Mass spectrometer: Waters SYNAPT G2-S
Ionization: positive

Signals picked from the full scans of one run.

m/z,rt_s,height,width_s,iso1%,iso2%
377.213,763,2.0e2,83,-,-
138.103,768,1.0e3,69,-,-
230.248,768,5.9e2,48,-,-
164.144,768,4.0e2,56,-,-
201.112,768,3.6e2,23,-,-
350.265,768,3.0e2,92,-,-
357.113,768,1.9e2,28,-,-
631.272,768,1.7e2,43,-,-
366.140,768,1.6e2,20,-,-
228.232,768,1.4e2,24,-,-
149.108,771,5.4e2,123,-,-
494.804,771,5.4e2,31,-,-
761.567,771,5.2e2,28,-,-
245.116,771,3.7e2,23,-,-
190.098,771,3.5e2,12,-,-
136.049,771,3.2e2,15,-,-
376.259,771,2.0e2,20,-,-
122.097,775,1.1e3,159,-,-
224.030,775,4.5e2,48,-,-
352.102,775,3.8e2,36,-,-
505.169,775,3.4e2,24,-,-
258.280,775,3.3e2,43,-,-
430.242,775,2.7e2,103,-,-
181.096,775,2.4e2,36,-,-
118.065,775,2.2e2,28,-,-
166.951,775,2.1e2,95,-,-
164.082,775,2.0e2,39,-,-
147.092,779,3.7e2,208,-,-
317.048,779,2.2e2,24,-,-
220.145,779,2.1e2,31,-,-
123.092,783,1.5e3,235,-,-
109.076,783,9.7e2,235,-,-
243.121,783,9.1e2,167,-,-
289.069,783,7.0e2,64,-,-
271.155,783,5.4e2,23,-,-
240.003,783,3.4e2,172,-,-
133.076,787,4.3e2,64,-,-
151.123,787,4.0e2,123,-,-
247.167,791,2.8e3,25,-,-
375.213,791,2.1e3,239,-,-
